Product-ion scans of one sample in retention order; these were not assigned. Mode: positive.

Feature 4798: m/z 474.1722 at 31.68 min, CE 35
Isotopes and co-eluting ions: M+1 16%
327.152/100.0 345.161/28.6 428.193/2.4 456.233/20.6

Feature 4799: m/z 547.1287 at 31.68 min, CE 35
371.344/53.3 385.226/25.1 418.202/24.7 470.985/20.0 479.518/22.9
501.200/65.5 503.245/23.0 528.088/31.1 529.323/100.0 533.010/28.9

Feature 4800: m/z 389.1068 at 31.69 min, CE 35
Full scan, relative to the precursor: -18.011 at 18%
189.155/15.8 230.914/19.6 242.227/15.2 260.182/30.1 305.259/72.9
330.968/13.5 345.277/45.2 371.340/100.0 376.667/25.4 380.433/20.1

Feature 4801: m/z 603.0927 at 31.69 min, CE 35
358.355/14.2 372.156/11.8 383.054/16.3 427.160/100.0 455.431/15.4
470.031/19.6 504.395/16.5 517.173/16.7 559.092/72.6 584.203/32.4

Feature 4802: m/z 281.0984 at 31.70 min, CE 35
102.063/2.4 119.961/21.6 135.992/32.0 162.053/100.0 263.070/7.5

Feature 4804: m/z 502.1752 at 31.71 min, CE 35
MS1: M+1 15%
179.105/20.5 230.904/32.5 248.968/17.9 291.038/18.0 302.975/14.0
308.174/63.0 388.984/26.1 407.065/73.1 424.230/16.5 424.933/100.0

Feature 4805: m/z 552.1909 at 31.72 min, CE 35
197.021/17.6 305.233/26.2 320.967/100.0 339.151/37.0 356.126/23.9
358.653/22.5 423.200/25.9 470.375/16.6 534.262/32.7 534.962/16.6

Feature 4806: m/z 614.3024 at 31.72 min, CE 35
389.207/54.0 407.015/100.0 424.909/57.6 452.110/48.0 485.269/52.1
576.933/42.6 587.645/68.5 596.598/65.2 600.979/43.8 605.336/62.7

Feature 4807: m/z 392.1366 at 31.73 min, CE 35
149.046/30.0 166.042/16.2 167.146/8.5 212.061/100.0 230.001/91.0
236.137/7.1 245.180/9.4 278.918/9.3 356.071/8.0 374.096/27.9

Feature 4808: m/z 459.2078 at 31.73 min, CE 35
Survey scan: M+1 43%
196.050/4.1 213.057/8.9 247.136/13.8 298.240/3.9 306.104/4.0
308.258/5.9 326.211/100.0 372.299/4.7 440.345/3.0 441.296/16.6

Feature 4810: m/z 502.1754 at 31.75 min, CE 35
179.037/30.6 230.950/27.6 249.014/14.8 291.022/13.0 303.030/13.1
308.237/88.5 389.132/27.7 406.887/72.7 424.204/15.7 424.901/100.0

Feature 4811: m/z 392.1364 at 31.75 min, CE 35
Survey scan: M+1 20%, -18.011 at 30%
149.023/27.0 166.036/13.9 167.035/7.2 184.068/5.4 212.035/100.0
230.074/85.9 278.831/5.8 326.069/5.0 356.266/8.3 374.190/19.1

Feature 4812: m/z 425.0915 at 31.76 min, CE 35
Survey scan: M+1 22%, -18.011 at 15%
181.170/28.3 199.082/35.9 217.108/29.7 248.995/25.8 277.172/47.0
302.855/23.3 379.271/23.9 402.026/22.8 406.365/66.4 407.069/100.0

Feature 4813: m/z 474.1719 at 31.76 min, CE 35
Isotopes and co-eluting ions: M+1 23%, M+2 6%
327.190/100.0 328.208/22.0 345.122/27.1 346.282/5.8 430.292/2.0
456.239/18.5 457.208/5.2

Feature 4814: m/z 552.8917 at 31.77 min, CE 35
320.815/45.9 339.219/22.3 356.288/19.7 377.146/100.0 407.416/21.1
408.387/36.0 479.373/52.3 487.860/42.8 534.187/20.3 535.064/44.7

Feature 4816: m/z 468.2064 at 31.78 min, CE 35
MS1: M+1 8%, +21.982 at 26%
149.121/33.5 306.084/59.6 317.152/47.7 339.173/21.8 347.204/100.0
396.922/71.4 414.477/49.5 415.158/30.7 435.947/29.8 450.244/59.3

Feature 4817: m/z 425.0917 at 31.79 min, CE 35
181.059/29.6 217.083/54.2 231.017/35.2 248.997/39.5 296.108/19.9
365.118/14.5 381.301/29.0 389.247/35.2 406.730/100.0 407.423/73.4

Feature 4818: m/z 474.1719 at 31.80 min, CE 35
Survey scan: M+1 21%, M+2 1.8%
327.219/100.0 328.189/23.5 345.170/31.2 346.207/6.4 456.250/20.2
457.232/7.6

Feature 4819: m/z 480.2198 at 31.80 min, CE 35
248.261/8.6 325.066/3.7 333.169/4.7 350.297/2.3 377.255/50.6
395.238/100.0 462.251/4.3

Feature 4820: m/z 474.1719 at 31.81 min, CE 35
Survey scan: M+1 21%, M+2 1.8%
308.249/5.9 314.155/6.4 327.229/36.6 328.183/75.0 329.149/70.1
345.205/10.9 346.156/18.6 347.243/36.9 457.313/26.8 458.283/100.0

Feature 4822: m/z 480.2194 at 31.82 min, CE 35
248.197/12.7 264.906/2.1 325.093/2.2 333.309/3.7 377.256/57.4
395.207/100.0 462.284/3.6

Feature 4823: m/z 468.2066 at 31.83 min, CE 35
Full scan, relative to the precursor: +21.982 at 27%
166.997/44.2 249.034/43.2 306.131/53.2 317.091/52.2 347.282/81.7
397.106/93.7 414.971/62.6 432.167/90.3 433.050/100.0 450.418/59.9

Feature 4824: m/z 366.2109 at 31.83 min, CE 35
133.147/4.8 151.112/13.2 162.986/3.5 190.854/3.2 313.194/5.6
320.932/3.3 331.285/8.3 348.227/100.0 348.896/7.1 357.434/7.7

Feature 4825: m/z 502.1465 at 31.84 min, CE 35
162.016/7.2 179.022/33.4 230.871/6.2 291.189/4.6 308.154/100.0
339.287/3.7 373.044/9.0 407.047/14.4 424.727/17.6 484.302/7.3

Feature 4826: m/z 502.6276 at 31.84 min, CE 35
162.057/8.6 178.990/32.7 231.094/8.4 308.193/100.0 372.973/19.4
389.114/10.2 406.948/28.7 424.919/21.3 484.256/14.2 493.183/5.8

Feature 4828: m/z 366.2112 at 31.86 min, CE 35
133.094/7.1 151.176/12.2 162.835/7.9 312.824/8.1 330.023/30.0
330.841/36.0 345.050/5.7 347.266/6.8 348.267/100.0 349.067/12.0

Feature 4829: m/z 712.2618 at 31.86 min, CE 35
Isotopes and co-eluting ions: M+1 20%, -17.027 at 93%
374.760/54.0 479.259/62.5 502.777/69.7 514.242/49.9 561.383/52.0
591.188/51.5 648.412/62.0 693.378/84.2 694.264/100.0 702.214/55.9

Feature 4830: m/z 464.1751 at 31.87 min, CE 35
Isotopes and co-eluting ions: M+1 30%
150.061/56.1 220.085/51.9 259.077/100.0 280.135/56.5 294.865/99.6
296.124/80.9 314.984/88.6 315.953/94.5 333.228/54.4 447.257/77.5

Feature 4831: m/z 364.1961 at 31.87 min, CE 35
139.001/15.7 167.042/100.0 185.110/76.0 217.224/12.4 322.853/15.2
327.987/18.2 342.400/13.3 346.202/78.3 354.813/12.4 355.836/12.4

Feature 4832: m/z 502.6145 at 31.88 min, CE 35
162.030/8.1 179.020/31.7 308.187/100.0 335.147/5.0 373.080/16.3
389.034/7.2 407.185/5.3 424.783/26.9 445.163/5.8 484.254/10.4

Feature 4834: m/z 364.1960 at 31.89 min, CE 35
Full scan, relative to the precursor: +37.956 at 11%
121.018/19.7 139.065/20.5 149.110/12.0 167.108/99.9 185.095/100.0
274.096/14.2 336.149/11.9 345.316/14.6 346.133/36.0 347.105/23.2

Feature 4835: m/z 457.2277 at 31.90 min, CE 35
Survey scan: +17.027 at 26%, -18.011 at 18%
162.861/26.9 295.162/44.4 324.943/35.5 326.313/58.3 336.318/22.8
351.126/18.8 413.242/38.6 421.100/30.3 439.279/100.0 440.170/29.1

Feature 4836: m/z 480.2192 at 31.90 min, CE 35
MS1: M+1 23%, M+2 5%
248.162/10.4 249.139/3.8 333.221/5.0 334.276/2.9 352.183/2.7
377.273/45.6 378.234/29.7 395.200/100.0 396.201/47.1 463.159/6.3

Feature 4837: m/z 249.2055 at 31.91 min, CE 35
100.890/6.3 114.911/33.2 117.027/10.4 127.006/9.5 173.115/100.0
174.978/9.7 177.171/6.3 203.121/9.6 221.113/8.9 231.154/70.7

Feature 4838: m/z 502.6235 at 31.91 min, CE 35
161.942/9.7 179.125/32.4 230.960/7.4 290.910/6.6 308.166/100.0
373.168/8.1 406.863/14.4 424.858/23.7 427.145/7.8 484.233/14.4

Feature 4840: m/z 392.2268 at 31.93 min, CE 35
141.008/5.1 149.046/18.0 166.035/9.7 167.076/7.7 184.078/6.5
212.060/100.0 230.096/76.8 245.139/9.5 356.166/7.6 374.264/16.6

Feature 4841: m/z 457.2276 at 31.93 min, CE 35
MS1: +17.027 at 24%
295.218/10.4 305.253/32.6 325.069/11.4 326.261/15.2 362.377/15.5
369.356/10.6 413.258/11.7 439.292/100.0 447.854/32.1 448.817/11.4

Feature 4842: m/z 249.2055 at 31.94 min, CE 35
100.918/6.7 114.914/30.8 116.973/8.5 130.149/3.6 173.067/100.0
174.901/8.6 193.198/3.9 203.000/6.5 221.150/10.7 231.150/52.4

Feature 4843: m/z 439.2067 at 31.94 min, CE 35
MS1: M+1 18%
217.135/2.2 249.121/100.0 250.155/10.0

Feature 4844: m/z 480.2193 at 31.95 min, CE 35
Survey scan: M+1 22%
248.191/10.8 249.230/3.3 333.206/3.9 334.156/2.8 352.120/2.7
377.316/42.9 378.296/25.9 395.224/100.0 396.203/48.1 463.180/4.1

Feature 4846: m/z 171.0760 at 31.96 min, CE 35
72.071/7.6 89.041/51.0 109.047/5.8 125.072/3.9 128.973/9.4
129.998/100.0 135.082/3.8 142.991/14.9 152.981/39.0 154.081/4.9

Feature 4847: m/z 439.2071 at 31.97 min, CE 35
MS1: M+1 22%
217.202/2.2 249.138/100.0 250.114/9.0

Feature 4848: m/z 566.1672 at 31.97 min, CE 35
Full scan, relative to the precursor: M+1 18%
235.090/17.7 345.083/94.9 363.004/49.7 380.873/48.5 398.930/79.9
416.351/15.2 416.997/100.0 434.143/14.7 547.320/17.0 548.424/15.1

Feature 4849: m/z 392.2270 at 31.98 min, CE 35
149.024/16.4 165.963/13.7 167.048/5.8 183.979/4.9 212.082/100.0
230.037/85.1 245.156/5.6 278.988/4.8 356.232/5.5 374.160/17.7

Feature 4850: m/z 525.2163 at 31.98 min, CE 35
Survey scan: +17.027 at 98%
233.734/11.8 263.176/17.8 327.096/47.2 345.106/65.5 349.303/20.2
363.072/33.9 489.238/28.0 497.244/15.9 506.734/50.8 507.354/100.0

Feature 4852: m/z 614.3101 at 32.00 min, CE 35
231.266/30.1 287.108/43.2 340.270/31.0 426.171/48.2 452.468/33.0
514.436/29.8 541.891/42.1 570.167/42.3 595.210/31.2 596.462/100.0

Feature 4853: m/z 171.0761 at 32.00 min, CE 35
71.974/11.2 88.932/70.2 109.057/7.0 110.974/7.6 113.014/6.7
125.021/8.7 130.019/100.0 143.050/25.8 153.002/54.2 154.067/6.5

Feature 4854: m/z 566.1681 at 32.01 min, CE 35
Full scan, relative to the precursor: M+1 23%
230.816/24.2 248.993/17.4 326.970/14.9 345.110/80.9 362.953/49.9
381.022/37.4 398.958/61.9 416.269/18.9 416.942/100.0 548.140/29.8

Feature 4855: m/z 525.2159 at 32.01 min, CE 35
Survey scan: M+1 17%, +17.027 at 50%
327.164/20.3 345.232/60.3 349.416/10.6 363.394/14.1 453.417/18.3
460.383/10.4 489.321/16.1 506.597/9.8 507.214/100.0 516.123/11.9

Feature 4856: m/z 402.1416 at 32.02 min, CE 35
148.076/5.3 205.039/3.7 240.107/3.4 245.129/5.1 326.189/6.3
360.765/4.3 367.116/100.0 384.251/15.1 385.255/3.2 393.384/3.0

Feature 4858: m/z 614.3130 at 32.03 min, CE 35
211.223/21.8 294.107/26.4 319.298/50.7 342.133/22.2 426.339/74.0
452.441/57.6 466.709/59.6 501.158/19.7 595.907/100.0 596.743/31.4

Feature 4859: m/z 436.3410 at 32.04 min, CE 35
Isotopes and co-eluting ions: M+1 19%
260.206/7.2 272.232/2.7 274.053/4.9 279.076/3.6 289.120/5.4
370.359/3.3 390.987/100.0 391.900/3.9 418.211/14.0 419.188/4.2

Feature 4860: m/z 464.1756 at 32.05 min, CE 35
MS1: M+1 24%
150.045/28.2 176.991/47.0 219.087/32.5 258.881/37.6 260.842/30.2
314.821/50.5 332.285/53.3 335.206/88.4 446.192/100.0 454.374/27.2

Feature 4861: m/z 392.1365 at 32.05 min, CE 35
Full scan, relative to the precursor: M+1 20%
166.104/9.0 167.019/16.7 184.119/8.2 212.016/45.2 213.030/100.0
230.075/34.3 231.012/74.4 234.028/11.2 357.230/8.6 375.193/28.6

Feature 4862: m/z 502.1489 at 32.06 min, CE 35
179.018/37.6 231.130/19.2 248.963/12.5 291.060/21.5 308.208/100.0
389.112/27.0 406.968/50.4 409.246/19.2 424.785/62.0 484.210/15.7

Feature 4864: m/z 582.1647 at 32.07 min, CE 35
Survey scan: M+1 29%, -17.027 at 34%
189.047/17.8 207.064/43.6 231.161/36.2 249.146/73.8 335.039/12.0
353.018/100.0 389.012/57.5 405.336/11.5 407.161/11.9 441.995/15.2

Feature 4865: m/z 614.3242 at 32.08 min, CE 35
426.359/88.1 452.394/35.5 481.327/69.5 494.721/37.9 498.438/37.8
499.584/41.6 559.849/65.2 595.317/63.7 596.201/100.0 597.440/38.1

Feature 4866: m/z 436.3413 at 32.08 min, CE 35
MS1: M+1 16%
149.095/4.3 272.046/4.7 273.273/2.9 274.172/4.1 289.711/4.2
390.979/100.0 392.223/4.8 393.360/3.7 418.066/15.5 427.786/3.9

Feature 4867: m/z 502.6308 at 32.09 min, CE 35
179.085/30.7 231.036/21.9 290.953/33.8 308.139/100.0 335.260/15.0
388.968/19.5 406.469/21.7 407.161/24.5 424.869/53.3 484.181/22.0

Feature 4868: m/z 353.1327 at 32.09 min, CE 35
182.013/4.0 249.081/3.2 317.022/3.8 335.149/100.0 336.184/21.2

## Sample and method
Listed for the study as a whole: Petroselinum crispum, blank sample
Acquired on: LTQ-FT (Thermo Fisher Scientific)
This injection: organism: Petroselinum crispum; tissue: root; cultivar: Paramount; treatment: cultivation shelf grown
Study: LC-MS analysis of parsley
